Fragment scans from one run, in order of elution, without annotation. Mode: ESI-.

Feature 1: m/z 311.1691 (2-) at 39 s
60.850/2%  60.853/2%  66.470/2%  97.762/1%  101.419/1%  136.909/3%  174.956/2%  183.012/10%  189.502/2%  215.295/7%  215.322/5%  290.986/3%  302.943/2%  311.169/100%

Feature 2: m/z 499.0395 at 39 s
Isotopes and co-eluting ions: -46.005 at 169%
213.014/18%  219.224/14%  453.032/100%  491.800/15%

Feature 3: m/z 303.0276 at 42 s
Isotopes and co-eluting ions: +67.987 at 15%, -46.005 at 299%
216.990/18%  217.153/42%  243.789/12%  257.020/100%  282.981/19%

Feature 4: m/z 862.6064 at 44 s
60.974/92%  146.000/39%  213.015/100%  224.890/43%  250.910/40%  302.193/81%  331.139/45%  703.403/60%

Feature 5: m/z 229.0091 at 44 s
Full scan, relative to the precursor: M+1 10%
229.009/100%

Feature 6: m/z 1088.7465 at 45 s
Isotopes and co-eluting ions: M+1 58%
103.971/29%  143.119/36%  155.082/88%  186.123/32%  197.129/100%  256.203/33%  282.183/39%  302.190/89%  704.730/38%  1088.740/58%

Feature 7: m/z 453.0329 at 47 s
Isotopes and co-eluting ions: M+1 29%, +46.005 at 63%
78.894/5%  143.010/25%  213.014/40%  453.033/100%

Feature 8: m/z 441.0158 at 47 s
60.976/6%  60.979/7%  441.016/100%

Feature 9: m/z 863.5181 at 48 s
60.977/100%  90.969/56%  213.014/83%  217.805/52%  281.127/59%  329.261/58%  459.671/59%  513.338/51%

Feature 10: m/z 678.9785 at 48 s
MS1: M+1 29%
60.975/57%  166.993/100%  222.810/36%  524.456/28%

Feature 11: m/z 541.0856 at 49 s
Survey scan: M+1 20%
60.891/17%  213.014/73%  215.068/24%  215.097/45%  280.268/9%  302.194/17%  497.097/100%

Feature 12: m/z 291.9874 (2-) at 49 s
51.040/2%  57.929/2%  59.634/2%  60.538/2%  217.325/7%  228.025/99%  270.204/2%  291.988/100%

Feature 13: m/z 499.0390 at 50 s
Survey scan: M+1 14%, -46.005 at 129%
213.013/20%  453.033/100%  466.466/15%  482.510/16%

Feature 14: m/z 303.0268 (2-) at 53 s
57.434/11%  60.688/15%  68.376/12%  79.956/12%  80.941/11%  103.985/14%  179.165/11%  181.032/14%  216.988/12%  217.146/51%  221.711/13%  257.022/100%  282.981/19%

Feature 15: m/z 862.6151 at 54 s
175.160/31%  213.014/100%

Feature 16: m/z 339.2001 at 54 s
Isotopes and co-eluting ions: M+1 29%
78.879/3%  89.951/3%  102.948/3%  108.994/3%  115.887/2%  183.012/8%  318.977/4%  339.200/100%

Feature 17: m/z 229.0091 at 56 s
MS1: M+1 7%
229.009/100%

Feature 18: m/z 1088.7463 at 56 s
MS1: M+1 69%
94.914/32%  138.046/38%  143.118/73%  149.972/32%  155.082/62%  197.129/100%  256.202/48%  265.187/32%  452.333/32%  508.350/43%  893.620/43%  1005.091/36%  1088.735/56%

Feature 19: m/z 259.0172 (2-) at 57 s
55.885/1%  60.654/1%  143.010/8%  163.017/2%  173.178/1%  192.990/1%  212.945/1%  212.992/2%  213.014/27%  217.957/2%  221.843/1%  223.837/2%  239.013/6%  257.004/2%  259.017/100%

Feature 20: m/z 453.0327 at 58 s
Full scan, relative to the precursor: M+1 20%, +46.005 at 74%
143.011/26%  213.014/49%  443.059/6%  453.033/100%

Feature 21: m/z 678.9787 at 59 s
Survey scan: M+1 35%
60.975/67%  68.986/33%  89.988/31%  129.870/31%  166.992/100%  314.067/30%  621.232/31%

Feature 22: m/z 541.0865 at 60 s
109.119/10%  213.013/65%  236.009/12%  250.945/11%  252.307/13%  477.483/13%  497.097/100%

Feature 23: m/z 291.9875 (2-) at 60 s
58.109/2%  60.680/4%  61.794/2%  77.965/4%  109.421/2%  153.024/2%  169.038/2%  217.323/8%  220.688/2%  228.025/99%  291.987/100%

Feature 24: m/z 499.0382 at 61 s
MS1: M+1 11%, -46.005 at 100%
60.977/17%  60.980/16%  215.267/17%  229.163/15%  302.188/31%  453.034/100%  460.744/19%

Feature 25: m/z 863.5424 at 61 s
60.974/89%  213.014/100%  647.009/55%  702.879/50%  777.786/53%

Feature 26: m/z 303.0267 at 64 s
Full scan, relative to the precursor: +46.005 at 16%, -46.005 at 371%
79.956/10%  84.020/14%  216.989/16%  217.134/22%  217.158/20%  238.794/9%  257.021/100%  262.993/11%  282.978/23%  301.024/12%  303.025/10%

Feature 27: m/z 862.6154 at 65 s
60.975/81%  106.922/42%  143.898/37%  160.877/40%  213.014/100%  302.185/78%  437.247/37%  581.435/47%

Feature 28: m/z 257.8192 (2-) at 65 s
201.834/1%  203.832/1%  213.014/3%  219.322/1%  219.845/40%  221.842/100%  222.844/2%  257.819/2%

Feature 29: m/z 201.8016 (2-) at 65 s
141.867/2%  164.835/100%  166.832/30%  201.802/77%

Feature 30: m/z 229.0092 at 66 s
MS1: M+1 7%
229.009/100%

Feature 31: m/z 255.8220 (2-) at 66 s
59.153/2%  60.866/2%  66.166/1%  68.995/2%  73.576/1%  112.984/7%  141.867/3%  149.072/1%  161.873/7%  175.023/2%  177.721/1%  215.211/7%  219.845/100%  220.846/1%  277.457/1%

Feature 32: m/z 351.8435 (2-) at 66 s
60.728/1%  68.995/15%  112.984/37%  144.871/14%  163.869/60%  216.499/3%  222.887/7%  238.858/15%  257.857/100%  316.875/6%  351.843/17%

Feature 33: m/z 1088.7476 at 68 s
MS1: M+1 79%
85.998/19%  101.071/28%  155.082/36%  186.125/38%  197.129/62%  214.848/88%  214.874/100%  256.205/32%  257.162/21%  302.193/37%  662.777/21%  737.550/21%  1042.729/24%

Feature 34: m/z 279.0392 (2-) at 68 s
51.084/5%  66.553/5%  68.995/16%  85.923/5%  96.959/17%  110.016/7%  110.024/38%  111.019/45%  112.984/36%  113.988/13%  125.872/7%  148.865/9%  152.035/8%  153.030/6%  162.839/9%  183.834/50%  184.834/58%  185.831/100%  200.056/28%  217.524/10%  217.547/12%  238.993/7%  242.855/6%  243.063/67%  258.999/6%

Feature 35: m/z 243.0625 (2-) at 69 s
59.013/2%  60.980/4%  66.034/7%  78.958/6%  82.029/16%  83.013/2%  92.995/2%  96.044/3%  108.045/3%  110.024/100%  111.019/4%  112.883/2%  120.529/2%  122.024/7%  124.039/2%  140.035/14%  152.035/18%  152.995/2%  153.029/12%  168.043/2%  169.045/3%  194.987/2%  200.056/30%  202.992/2%  222.979/2%  224.618/2%  225.113/2%  243.060/10%

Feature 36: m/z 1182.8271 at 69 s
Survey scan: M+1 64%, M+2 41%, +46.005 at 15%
218.113/100%  368.271/38%  550.001/34%  901.145/34%

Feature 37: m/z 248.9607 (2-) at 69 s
58.990/13%  60.986/3%  68.995/25%  112.985/100%  135.030/2%  152.977/5%  154.973/100%  172.984/2%  217.307/2%  228.989/2%

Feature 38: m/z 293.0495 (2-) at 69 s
53.069/2%  54.558/2%  60.732/5%  63.465/3%  68.995/34%  71.554/4%  77.833/3%  96.959/100%  112.985/80%  124.006/7%  178.162/2%  189.717/3%  193.159/4%  201.980/3%  216.451/13%  229.029/11%  241.954/3%

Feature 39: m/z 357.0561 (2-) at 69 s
53.794/10%  60.678/10%  60.732/25%  61.208/10%  68.995/42%  88.110/11%  88.604/10%  112.985/100%  137.306/13%  170.692/10%  216.433/16%  216.459/42%  316.985/15%

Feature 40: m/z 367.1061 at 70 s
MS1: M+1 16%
59.013/5%  60.932/4%  60.935/6%  71.013/21%  85.009/24%  85.028/12%  89.023/5%  95.013/7%  101.023/9%  113.023/59%  115.020/18%  125.023/8%  127.020/11%  145.030/22%  146.890/4%  157.030/37%  169.031/12%  178.863/4%  187.041/50%  205.052/9%  214.921/11%  214.947/20%  217.052/14%  247.062/28%  277.075/19%  302.235/8%  307.083/29%  367.106/100%

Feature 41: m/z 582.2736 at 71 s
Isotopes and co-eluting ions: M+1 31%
60.985/9%  74.066/5%  105.025/5%  124.007/6%  142.131/5%  192.845/5%  196.961/5%  287.694/5%  341.163/5%  514.284/100%

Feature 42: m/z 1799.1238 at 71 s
124.007/35%  160.347/22%  188.342/21%  197.990/27%  216.572/100%  494.030/24%  634.919/23%  763.864/23%  918.748/24%  1282.191/26%  1525.350/24%

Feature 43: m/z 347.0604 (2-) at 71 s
60.950/33%  65.853/12%  68.994/35%  69.689/14%  111.719/12%  112.984/59%  133.017/12%  177.286/13%  214.879/100%  225.555/11%  242.040/13%  302.183/13%  306.980/15%  326.990/26%

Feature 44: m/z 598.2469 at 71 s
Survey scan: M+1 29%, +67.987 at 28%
60.946/11%  60.950/24%  135.955/14%  158.926/11%  214.866/51%  214.892/36%  302.237/14%  339.132/12%  514.285/100%

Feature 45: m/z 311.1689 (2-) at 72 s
60.893/2%  156.404/1%  183.012/8%  184.018/2%  200.055/2%  215.090/8%  276.033/1%  281.923/1%  290.984/2%  311.169/100%  321.787/1%

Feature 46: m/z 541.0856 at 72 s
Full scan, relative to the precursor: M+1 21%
60.890/24%  213.014/93%  215.075/65%  215.102/43%  338.900/14%  476.887/14%  497.094/100%

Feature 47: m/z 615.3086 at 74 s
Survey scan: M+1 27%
51.055/20%  69.033/24%  99.056/23%  102.126/23%  112.985/23%  128.035/58%  143.045/96%  160.006/43%  202.091/21%  272.089/32%  273.803/25%  306.078/100%  346.353/25%  350.720/23%

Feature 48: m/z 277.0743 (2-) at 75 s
54.010/3%  60.669/3%  71.013/10%  76.854/2%  79.707/2%  85.009/6%  85.028/5%  89.023/23%  113.024/9%  115.020/47%  142.370/2%  146.081/11%  156.673/3%  157.031/69%  187.041/97%  192.990/3%  200.039/3%  214.786/2%  217.052/33%  217.563/8%  217.585/5%  228.988/3%  256.984/5%  277.074/100%

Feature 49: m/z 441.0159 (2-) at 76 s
51.593/4%  60.810/4%  74.905/4%  78.487/4%  87.304/5%  157.016/4%  210.819/4%  215.587/21%  302.188/4%  328.826/4%  405.181/4%  420.991/5%  441.016/100%

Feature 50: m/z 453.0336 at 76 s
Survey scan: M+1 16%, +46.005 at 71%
93.027/7%  133.858/7%  143.010/28%  213.014/53%  228.794/6%  239.010/8%  416.160/6%  453.035/100%

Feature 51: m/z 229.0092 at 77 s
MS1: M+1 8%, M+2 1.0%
229.009/100%

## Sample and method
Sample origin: Mus musculus
Mass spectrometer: Thermo Q Exactive HF-X Orbitrap
Material: liver
Extract: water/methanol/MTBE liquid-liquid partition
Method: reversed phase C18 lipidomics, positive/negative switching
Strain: C57BL/6J
Genotype: p53 K316P mutant
Sample: experimental factor(s): p53 K316P m/m
Study: p53 K316P mutation results in increased liver triglyceride levels and increased rates of de novo lipogenesis.
